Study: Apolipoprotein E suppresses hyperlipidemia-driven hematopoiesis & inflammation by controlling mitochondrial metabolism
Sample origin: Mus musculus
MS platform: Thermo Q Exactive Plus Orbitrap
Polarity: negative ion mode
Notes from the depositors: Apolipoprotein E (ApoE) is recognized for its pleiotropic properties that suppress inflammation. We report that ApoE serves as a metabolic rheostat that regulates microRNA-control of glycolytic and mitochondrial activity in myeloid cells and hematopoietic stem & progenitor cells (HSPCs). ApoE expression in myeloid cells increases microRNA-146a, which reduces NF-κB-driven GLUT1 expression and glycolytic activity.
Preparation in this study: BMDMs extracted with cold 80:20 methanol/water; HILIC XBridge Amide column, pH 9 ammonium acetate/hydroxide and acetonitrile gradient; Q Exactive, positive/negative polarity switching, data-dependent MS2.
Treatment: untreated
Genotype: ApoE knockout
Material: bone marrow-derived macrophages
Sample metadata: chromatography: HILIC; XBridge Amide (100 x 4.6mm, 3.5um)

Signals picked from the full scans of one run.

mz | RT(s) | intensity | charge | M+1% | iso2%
271.192 | 234 | 9.8e5 | 1 | 18 | -
241.108 | 234 | 9.8e5 | - | - | -
307.113 | 234 | 8.8e5 | - | - | -
126.936 | 234 | 8.5e5 | - | - | -
197.119 | 234 | 8.4e5 | - | - | -
248.060 | 234 | 6.5e5 | - | - | -
182.046 | 234 | 6.5e5 | - | - | -
289.102 | 234 | 5.9e5 | - | - | -
197.082 | 234 | 5.8e5 | - | - | -
303.181 | 234 | 5.3e5 | - | - | -
155.035 | 234 | 5.3e5 | - | - | -
179.072 | 234 | 5.0e5 | - | - | -
885.557 | 234 | 4.9e5 | - | - | -
261.171 | 234 | 4.7e5 | - | - | -
127.113 | 234 | 4.3e5 | - | - | -
247.155 | 234 | 3.9e5 | - | - | -
167.108 | 234 | 3.8e5 | - | - | -
299.150 | 234 | 3.8e5 | - | - | -
217.072 | 234 | 3.7e5 | - | - | -
315.146 | 234 | 3.6e5 | - | - | -
383.208 | 234 | 3.4e5 | - | - | -
203.093 | 234 | 3.3e5 | - | - | -
205.087 | 234 | 3.2e5 | - | - | -
810.534 | 234 | 3.1e5 | - | - | -
131.072 | 234 | 3.1e5 | - | - | -
337.106 | 234 | 3.1e5 | - | - | -
233.140 | 234 | 2.9e5 | - | - | -
203.056 | 234 | 2.7e5 | - | - | -
219.124 | 234 | 2.6e5 | - | - | -
229.072 | 234 | 2.6e5 | - | - | -
200.093 | 234 | 2.6e5 | - | - | -
345.192 | 234 | 2.5e5 | - | - | -
277.130 | 234 | 2.4e5 | - | - | -
297.101 | 234 | 2.4e5 | - | - | -
113.061 | 234 | 2.3e5 | - | - | -
291.145 | 234 | 2.1e5 | - | - | -
375.203 | 234 | 2.1e5 | - | - | -
319.177 | 234 | 2.0e5 | - | - | -
219.088 | 234 | 2.0e5 | - | - | -
295.122 | 234 | 1.8e5 | - | - | -
117.056 | 234 | 1.8e5 | - | - | -
299.114 | 234 | 1.7e5 | - | - | -
359.172 | 234 | 1.5e5 | - | - | -
313.130 | 234 | 1.4e5 | - | - | -
236.971 | 234 | 1.3e5 | - | - | -
204.872 | 236 | 6.3e5 | - | - | -
206.869 | 236 | 4.2e5 | - | - | -
161.082 | 236 | 2.2e5 | - | - | -
82.952 | 236 | 1.8e5 | - | - | -
135.971 | 236 | 1.6e5 | - | - | -
208.935 | 237 | 5.2e5 | - | - | -
324.993 | 237 | 2.0e5 | - | - | -
202.027 | 237 | 1.3e5 | - | - | -
357.156 | 239 | 5.0e5 | - | - | -
134.865 | 239 | 4.0e5 | - | - | -
234.976 | 239 | 2.4e5 | - | - | -
235.954 | 239 | 2.1e5 | - | - | -
223.020 | 239 | 1.8e5 | - | - | -
136.863 | 239 | 1.7e5 | - | - | -
332.136 | 239 | 1.1e5 | - | - | -
185.903 | 239 | 1.1e5 | - | - | -
224.804 | 239 | 8.6e4 | - | - | -
238.994 | 239 | 8.2e4 | - | - | -
216.881 | 241 | 6.7e5 | - | - | -
182.930 | 241 | 5.1e5 | - | - | -
232.912 | 241 | 5.1e5 | - | - | -
218.877 | 241 | 3.4e5 | - | - | -
316.141 | 241 | 2.0e5 | - | - | -
160.912 | 241 | 2.0e5 | - | - | -
119.947 | 241 | 1.9e5 | - | - | -
127.001 | 241 | 7.8e4 | - | - | -
230.915 | 242 | 1.0e6 | - | - | -
135.921 | 242 | 1.4e5 | - | - | -
217.012 | 242 | 1.1e5 | - | - | -
235.974 | 242 | 1.0e5 | - | - | -
306.120 | 242 | 7.4e4 | - | - | -
124.040 | 244 | 1.8e5 | - | - | -
145.051 | 244 | 1.8e5 | - | - | -
122.025 | 244 | 7.3e4 | - | - | -
147.947 | 244 | 5.5e4 | - | - | -
217.878 | 246 | 4.9e5 | - | - | -
62.001 | 246 | 2.2e5 | - | - | -
219.875 | 246 | 1.4e5 | - | - | -
244.001 | 246 | 1.2e5 | - | - | -
106.041 | 246 | 1.1e5 | - | - | -
180.088 | 246 | 7.8e4 | - | - | -
118.041 | 246 | 7.7e4 | - | - | -
210.266 | 248 | 2.3e5 | - | - | -
244.296 | 248 | 1.1e5 | - | - | -
160.908 | 248 | 6.7e4 | - | - | -
349.037 | 248 | 6.6e4 | - | - | -
246.895 | 249 | 9.6e5 | - | - | -
213.951 | 249 | 4.4e5 | - | - | -
243.889 | 249 | 4.2e5 | - | - | -
158.910 | 249 | 2.6e5 | - | - | -
221.875 | 249 | 2.3e5 | - | - | -
120.057 | 249 | 6.8e4 | - | - | -
61.975 | 251 | 4.1e5 | - | - | -
91.030 | 251 | 2.9e5 | - | - | -
245.882 | 251 | 2.0e5 | - | - | -
74.025 | 251 | 1.9e5 | - | - | -
60.976 | 251 | 1.6e5 | - | - | -
204.000 | 251 | 1.6e5 | - | - | -
224.872 | 251 | 1.4e5 | - | - | -
82.030 | 251 | 1.2e5 | - | - | -
244.038 | 251 | 8.5e4 | - | - | -
116.921 | 251 | 7.9e4 | - | - | -
179.035 | 251 | 7.3e4 | - | - | -
243.501 | 251 | 7.0e4 | - | - | -
240.902 | 253 | 1.0e6 | - | - | -
246.901 | 253 | 3.1e5 | - | - | -
61.887 | 253 | 3.0e5 | - | - | -
219.978 | 253 | 2.4e5 | - | - | -
209.321 | 253 | 2.2e5 | - | - | -
156.998 | 253 | 2.2e5 | - | - | -
396.088 | 253 | 1.6e5 | - | - | -
222.952 | 253 | 1.4e5 | - | - | -
243.113 | 253 | 1.0e5 | - | - | -
62.021 | 253 | 9.7e4 | - | - | -
244.687 | 253 | 8.5e4 | - | - | -
635.753 | 253 | 7.4e4 | - | - | -
61.475 | 253 | 6.3e4 | - | - | -
209.940 | 254 | 9.0e5 | - | - | -
62.001 | 254 | 4.6e5 | - | - | -
209.936 | 254 | 4.0e5 | - | - | -
210.033 | 254 | 3.3e5 | - | - | -
212.944 | 254 | 2.6e5 | - | - | -
61.983 | 254 | 1.9e5 | - | - | -
214.833 | 254 | 1.8e5 | - | - | -
241.899 | 254 | 1.8e5 | - | - | -
243.883 | 254 | 1.6e5 | - | - | -
209.631 | 254 | 1.5e5 | - | - | -
209.969 | 254 | 1.5e5 | - | - | -
163.956 | 254 | 1.5e5 | - | - | -
225.796 | 254 | 1.4e5 | - | - | -
181.072 | 254 | 1.1e5 | - | - | -
222.874 | 254 | 1.1e5 | - | - | -
171.885 | 254 | 9.3e4 | - | - | -
121.032 | 254 | 8.5e4 | - | - | -
147.947 | 254 | 7.8e4 | - | - | -
114.020 | 256 | 1.8e5 | - | - | -
209.324 | 256 | 1.5e5 | - | - | -
209.983 | 256 | 1.4e5 | - | - | -
210.582 | 256 | 1.3e5 | - | - | -
223.873 | 256 | 1.3e5 | - | - | -
157.006 | 256 | 9.9e4 | - | - | -
164.072 | 256 | 9.3e4 | - | - | -
117.075 | 256 | 8.8e4 | - | - | -
216.830 | 256 | 8.1e4 | - | - | -
157.976 | 256 | 6.2e4 | - | - | -
114.936 | 258 | 3.3e5 | - | - | -
206.975 | 258 | 2.3e5 | - | - | -
210.063 | 258 | 1.3e5 | - | - | -
150.921 | 258 | 1.2e5 | - | - | -
191.056 | 258 | 5.8e4 | - | - | -
143.992 | 259 | 1.0e6 | - | - | -
249.892 | 259 | 9.8e5 | - | - | -
199.902 | 259 | 9.3e5 | - | - | -
242.920 | 259 | 6.6e5 | - | - | -
247.899 | 259 | 5.8e5 | - | - | -
250.892 | 259 | 5.8e5 | - | - | -
244.902 | 259 | 4.6e5 | - | - | -
61.970 | 259 | 3.6e5 | - | - | -
235.954 | 259 | 2.6e5 | - | - | -
209.840 | 259 | 2.4e5 | - | - | -
243.916 | 259 | 2.2e5 | - | - | -
186.906 | 259 | 2.2e5 | - | - | -
200.910 | 259 | 1.8e5 | - | - | -
244.004 | 259 | 1.5e5 | - | - | -
201.900 | 259 | 1.5e5 | - | - | -
245.884 | 259 | 1.5e5 | - | - | -
251.890 | 259 | 1.4e5 | - | - | -
106.918 | 259 | 1.4e5 | - | - | -
243.760 | 259 | 1.1e5 | - | - | -
164.944 | 259 | 8.6e4 | - | - | -
61.953 | 259 | 8.4e4 | - | - | -
155.035 | 259 | 6.6e4 | - | - | -
159.966 | 261 | 6.0e5 | - | - | -
210.030 | 261 | 3.0e5 | - | - | -
163.912 | 261 | 2.5e5 | - | - | -
263.892 | 261 | 1.8e5 | - | - | -
212.835 | 261 | 1.5e5 | - | - | -
550.772 | 261 | 1.4e5 | - | - | -
465.795 | 261 | 1.3e5 | - | - | -
147.963 | 261 | 1.1e5 | - | - | -
417.873 | 261 | 9.7e4 | - | - | -
151.914 | 261 | 8.7e4 | - | - | -
102.056 | 261 | 8.0e4 | - | - | -
66.018 | 261 | 5.5e4 | - | - | -
125.900 | 263 | 4.9e5 | - | - | -
62.006 | 263 | 2.9e5 | - | - | -
62.089 | 263 | 2.8e5 | - | - | -
61.993 | 263 | 2.8e5 | - | - | -
61.982 | 263 | 1.9e5 | - | - | -
210.578 | 263 | 1.9e5 | - | - | -
297.279 | 263 | 1.0e5 | - | - | -
305.172 | 263 | 7.1e4 | - | - | -
327.087 | 263 | 6.4e4 | - | - | -
62.985 | 264 | 5.1e5 | - | - | -
115.921 | 264 | 4.8e5 | - | - | -
159.919 | 264 | 4.4e5 | - | - | -
207.066 | 264 | 2.9e5 | - | - | -
130.992 | 264 | 1.5e5 | - | - | -
61.975 | 266 | 5.0e5 | - | - | -
61.971 | 266 | 2.3e5 | - | - | -
148.970 | 266 | 1.8e5 | - | - | -
247.918 | 266 | 1.6e5 | - | - | -
152.911 | 266 | 1.4e5 | - | - | -
161.885 | 266 | 1.1e5 | - | - | -
200.023 | 266 | 7.3e4 | - | - | -
61.761 | 266 | 4.8e4 | - | - | -
181.015 | 268 | 3.9e5 | - | - | -
159.887 | 268 | 2.0e5 | - | - | -
237.077 | 268 | 6.2e4 | - | - | -
129.020 | 268 | 4.9e4 | - | - | -
225.999 | 270 | 6.7e5 | - | - | -
164.938 | 270 | 2.5e5 | - | - | -
285.207 | 270 | 7.9e4 | - | - | -
161.964 | 270 | 6.8e4 | - | - | -
62.001 | 271 | 4.3e5 | - | - | -
62.039 | 271 | 4.0e5 | - | - | -
175.061 | 271 | 2.2e5 | - | - | -
518.825 | 271 | 1.0e5 | - | - | -
223.025 | 271 | 9.7e4 | - | - | -
146.972 | 271 | 5.7e4 | - | - | -
451.819 | 271 | 5.3e4 | - | - | -
158.054 | 271 | 5.0e4 | - | - | -
318.120 | 271 | 4.8e4 | - | - | -
134.897 | 273 | 2.3e5 | - | - | -
231.944 | 273 | 2.0e5 | - | - | -
433.847 | 273 | 1.6e5 | - | - | -
364.844 | 273 | 1.5e5 | - | - | -
61.978 | 273 | 7.0e4 | - | - | -
306.120 | 273 | 4.8e4 | - | - | -
369.098 | 273 | 4.0e4 | - | - | -
125.900 | 275 | 3.7e5 | - | - | -
449.821 | 275 | 2.3e5 | - | - | -
348.870 | 275 | 2.1e5 | - | - | -
157.976 | 275 | 7.4e4 | - | - | -
350.867 | 275 | 6.1e4 | - | - | -
61.226 | 275 | 4.3e4 | - | - | -
446.191 | 275 | 3.8e4 | - | - | -
114.936 | 276 | 2.7e5 | - | - | -
61.994 | 276 | 2.1e5 | - | - | -
332.896 | 276 | 1.5e5 | - | - | -
241.217 | 276 | 6.8e4 | - | - | -
327.063 | 276 | 5.8e4 | - | - | -
209.917 | 276 | 5.5e4 | - | - | -
307.113 | 276 | 4.9e4 | - | - | -
159.030 | 276 | 3.9e4 | - | - | -
355.045 | 276 | 3.3e4 | - | - | -
162.914 | 278 | 8.9e5 | 1 | 13 | -
219.007 | 278 | 2.7e5 | - | - | -
62.089 | 278 | 2.0e5 | - | - | -
61.938 | 278 | 1.7e5 | - | - | -
221.004 | 278 | 9.5e4 | - | - | -
209.324 | 278 | 5.7e4 | - | - | -
216.096 | 278 | 5.2e4 | - | - | -
61.990 | 280 | 6.2e5 | - | - | -
61.888 | 280 | 2.2e5 | - | - | -
165.020 | 280 | 1.6e5 | - | - | -
534.798 | 280 | 1.3e5 | - | - | -
209.865 | 280 | 1.1e5 | - | - | -
61.995 | 280 | 9.8e4 | - | - | -
95.025 | 280 | 7.5e4 | - | - | -
250.057 | 282 | 2.2e5 | - | - | -
146.960 | 282 | 7.9e4 | - | - | -
304.104 | 282 | 6.8e4 | - | - | -
619.779 | 282 | 5.1e4 | - | - | -
290.088 | 282 | 4.3e4 | - | - | -
119.070 | 282 | 3.5e4 | - | - | -
354.087 | 283 | 8.6e4 | - | - | -
119.031 | 283 | 7.8e4 | - | - | -
167.878 | 283 | 6.0e4 | - | - | -
127.015 | 283 | 4.7e4 | - | - | -
340.071 | 283 | 4.5e4 | - | - | -
61.993 | 283 | 4.0e4 | - | - | -
304.079 | 285 | 2.8e5 | - | - | -
134.889 | 285 | 1.2e5 | - | - | -
126.020 | 285 | 5.9e4 | - | - | -
208.033 | 285 | 5.6e4 | - | - | -
305.030 | 285 | 4.0e4 | - | - | -
123.056 | 285 | 4.0e4 | - | - | -
306.023 | 287 | 2.2e5 | - | - | -
223.798 | 287 | 1.9e5 | - | - | -
248.973 | 287 | 1.8e5 | - | - | -
193.051 | 287 | 1.7e5 | - | - | -
221.801 | 287 | 1.6e5 | - | - | -
112.923 | 287 | 1.3e5 | - | - | -
136.899 | 287 | 1.1e5 | - | - | -
134.899 | 287 | 9.9e4 | - | - | -
353.882 | 287 | 7.9e4 | - | - | -
144.030 | 287 | 7.3e4 | - | - | -
102.056 | 287 | 7.2e4 | - | - | -
119.039 | 287 | 6.7e4 | - | - | -
61.020 | 287 | 6.4e4 | - | - | -
139.051 | 287 | 5.5e4 | - | - | -
216.169 | 287 | 4.8e4 | - | - | -
226.011 | 289 | 3.7e5 | - | - | -
217.878 | 289 | 3.3e5 | - | - | -
219.875 | 289 | 1.1e5 | - | - | -
125.036 | 289 | 5.8e4 | - | - | -
227.794 | 289 | 4.0e4 | - | - | -
132.900 | 290 | 8.7e5 | - | - | -
115.004 | 290 | 6.8e5 | - | - | -
138.890 | 290 | 1.6e5 | - | - | -
134.890 | 290 | 1.3e5 | - | - | -
134.900 | 290 | 1.2e5 | - | - | -
60.019 | 290 | 1.0e5 | - | - | -
134.902 | 290 | 6.0e4 | - | - | -
134.937 | 290 | 4.7e4 | - | - | -
197.808 | 290 | 4.3e4 | - | - | -
209.095 | 290 | 3.7e4 | - | - | -
270.778 | 290 | 3.5e4 | - | - | -
304.026 | 292 | 5.8e5 | - | - | -
268.049 | 292 | 2.0e5 | - | - | -
216.881 | 292 | 1.6e5 | - | - | -
218.876 | 292 | 1.1e5 | - | - | -
134.891 | 292 | 1.0e5 | - | - | -
196.853 | 292 | 1.0e5 | - | - | -
137.918 | 292 | 7.4e4 | - | - | -
155.866 | 292 | 7.3e4 | - | - | -
298.060 | 292 | 5.8e4 | - | - | -
120.020 | 292 | 4.8e4 | - | - | -
425.124 | 292 | 4.7e4 | - | - | -
134.853 | 292 | 4.6e4 | - | - | -
173.107 | 292 | 4.5e4 | - | - | -
153.869 | 294 | 1.1e5 | - | - | -
190.860 | 294 | 9.6e4 | - | - | -
141.011 | 294 | 8.6e4 | - | - | -
192.856 | 294 | 5.7e4 | - | - | -
139.113 | 294 | 5.3e4 | - | - | -
136.887 | 294 | 3.9e4 | - | - | -
224.803 | 294 | 3.9e4 | - | - | -
351.112 | 294 | 3.9e4 | - | - | -
269.249 | 294 | 3.8e4 | - | - | -
135.058 | 294 | 3.6e4 | - | - | -
167.837 | 296 | 2.3e5 | - | - | -
135.921 | 296 | 1.9e5 | - | - | -
251.052 | 296 | 6.8e4 | - | - | -
209.118 | 296 | 5.8e4 | - | - | -
136.041 | 296 | 4.9e4 | - | - | -
156.986 | 296 | 4.6e4 | - | - | -
287.223 | 297 | 4.5e4 | - | - | -
297.171 | 297 | 4.4e4 | - | - | -
214.117 | 297 | 4.3e4 | - | - | -
200.093 | 297 | 4.2e4 | - | - | -
158.871 | 299 | 4.7e4 | - | - | -
114.921 | 299 | 4.1e4 | - | - | -
141.011 | 301 | 1.0e5 | - | - | -
127.113 | 301 | 8.1e4 | - | - | -
174.085 | 301 | 6.5e4 | - | - | -
71.014 | 302 | 5.5e5 | - | - | -
169.834 | 302 | 2.6e5 | - | - | -
121.944 | 302 | 1.2e5 | - | - | -
167.108 | 302 | 4.4e4 | - | - | -
217.989 | 302 | 3.8e4 | - | - | -
211.098 | 304 | 4.3e5 | - | - | -
225.113 | 304 | 8.3e4 | - | - | -
199.981 | 304 | 4.6e4 | - | - | -
138.020 | 304 | 4.5e4 | - | - | -
160.936 | 304 | 3.8e4 | - | - | -
134.865 | 306 | 3.8e5 | - | - | -
119.947 | 306 | 3.2e5 | - | - | -
133.992 | 306 | 7.3e4 | - | - | -
61.020 | 306 | 5.3e4 | - | - | -
171.109 | 306 | 5.2e4 | - | - | -
173.829 | 306 | 4.5e4 | - | - | -
132.868 | 308 | 6.2e5 | - | - | -
136.863 | 308 | 1.6e5 | - | - | -
171.832 | 308 | 1.4e5 | - | - | -
108.902 | 308 | 1.1e5 | - | - | -
269.140 | 308 | 1.1e5 | - | - | -
243.179 | 308 | 8.6e4 | - | - | -
160.869 | 308 | 4.4e4 | - | - | -
155.008 | 308 | 3.8e4 | - | - | -
287.114 | 308 | 3.5e4 | - | - | -
91.030 | 309 | 3.5e5 | - | - | -
194.906 | 309 | 1.6e5 | - | - | -
241.084 | 309 | 9.7e4 | - | - | -
110.899 | 309 | 8.8e4 | - | - | -
142.041 | 309 | 5.3e4 | - | - | -
188.057 | 309 | 5.3e4 | - | - | -
184.982 | 309 | 4.3e4 | - | - | -
323.117 | 309 | 4.1e4 | - | - | -
289.102 | 309 | 3.6e4 | - | - | -
185.013 | 309 | 3.4e4 | - | - | -
241.051 | 309 | 3.4e4 | - | - | -
192.049 | 311 | 2.3e5 | - | - | -
117.929 | 311 | 1.3e5 | - | - | -
377.165 | 311 | 6.5e4 | - | - | -
242.034 | 311 | 5.3e4 | - | - | -
231.063 | 311 | 4.9e4 | - | - | -
267.079 | 311 | 4.9e4 | - | - | -
159.030 | 311 | 4.4e4 | - | - | -
105.960 | 311 | 3.4e4 | - | - | -
242.176 | 313 | 5.8e5 | - | - | -
333.092 | 313 | 5.5e5 | 1 | 19 | -
301.104 | 313 | 8.0e4 | - | - | -
157.971 | 313 | 5.4e4 | - | - | -
